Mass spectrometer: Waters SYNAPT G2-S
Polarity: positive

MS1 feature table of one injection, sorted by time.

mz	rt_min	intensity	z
251.0438	12.26	3.4e2	-
135.0797	12.26	3.1e2	-
297.2162	12.32	1.1e3	-
245.0295	12.32	7.8e2	-
399.2497	12.32	4.8e2	-
102.0559	12.32	4.7e2	-
710.2049	12.32	4.2e2	-
225.1960	12.32	4.0e2	-
310.2196	12.32	2.9e2	-
206.1543	12.40	5.9e2	-
371.3246	12.40	5.5e2	-
407.3365	12.40	5.2e2	-
323.1932	12.40	4.9e2	-
486.5046	12.40	3.6e2	-
206.1385	12.40	3.5e2	-
357.0670	12.45	1.2e3	-
527.1566	12.45	1.0e3	-
328.6934	12.45	7.9e2	-
601.3319	12.45	7.2e2	-
307.2015	12.45	6.5e2	-
303.1795	12.45	4.8e2	-
151.1143	12.45	4.1e2	-
752.2335	12.45	3.7e2	-
419.0408	12.45	3.7e2	-
161.0964	12.45	3.2e2	-
375.0971	12.51	9.3e2	-
298.0222	12.51	7.8e2	-
664.1737	12.51	6.8e2	-
200.1280	12.51	5.4e2	-
187.1444	12.51	4.3e2	-
214.1359	12.51	3.5e2	-
188.1279	12.51	3.5e2	-
165.0883	12.51	3.4e2	-
427.3852	12.51	3.3e2	-
351.0902	12.51	3.3e2	-
191.1392	12.51	3.2e2	-
180.1021	12.51	3.2e2	-
225.1599	12.51	3.1e2	-
836.2196	12.59	8.5e2	1
325.2103	12.59	6.1e2	-
170.1362	12.59	4.4e2	-
331.2030	12.59	4.0e2	-
292.1902	12.59	3.7e2	-
236.9274	12.59	3.5e2	-
309.0100	12.59	2.4e2	-
688.1878	12.65	9.4e2	-
241.2352	12.65	7.0e2	-
253.1407	12.65	5.4e2	-
130.0864	12.65	3.9e2	-
512.4148	12.73	6.1e2	-
537.1594	12.73	4.4e2	-
219.1863	12.73	4.4e2	-
284.9989	12.73	4.1e2	-
153.0909	12.73	3.4e2	-
125.0605	12.73	3.4e2	-
250.1901	12.73	3.4e2	-
343.0138	12.79	5.7e2	-
210.1850	12.79	5.7e2	-
250.0929	12.79	5.3e2	-
280.0962	12.79	5.1e2	-
249.1964	12.79	4.9e2	-
538.1624	12.79	4.1e2	-
222.1695	12.79	2.7e2	-
158.9511	12.87	8.2e2	-
112.1128	12.87	6.0e2	-
170.1178	12.87	4.5e2	-
195.1857	12.87	4.2e2	-
225.1471	12.87	3.9e2	-
212.2009	12.87	3.2e2	-
118.0658	12.87	3.1e2	-
122.0817	12.87	2.9e2	-
211.9122	12.87	2.6e2	-
429.2392	12.93	7.3e2	-
252.1960	12.93	4.7e2	-
231.2508	12.93	4.0e2	-
164.1285	12.93	3.3e2	-
164.1058	12.93	3.2e2	-
195.1132	12.99	6.9e2	-
419.0461	12.99	6.4e2	-
164.0923	12.99	4.3e2	-
105.0339	12.99	4.3e2	-
424.3634	12.99	3.6e2	-
158.9592	13.06	7.3e2	-
296.2948	13.06	6.9e2	-
182.9882	13.06	4.9e2	-
476.3045	13.06	3.4e2	-
221.1406	13.06	3.2e2	-
153.8597	13.06	3.1e2	-
400.0363	13.12	4.4e2	-
139.0505	13.20	1.1e3	-
210.1584	13.20	7.1e2	-
127.0733	13.20	6.5e2	-
837.2495	13.20	4.2e2	-
413.2670	13.20	3.5e2	-
149.0962	13.20	3.5e2	-
441.2964	13.20	3.0e2	-
327.2021	13.26	8.4e2	-
171.9765	13.26	6.0e2	-
445.2629	13.26	5.5e2	-
261.1293	13.26	4.0e2	-
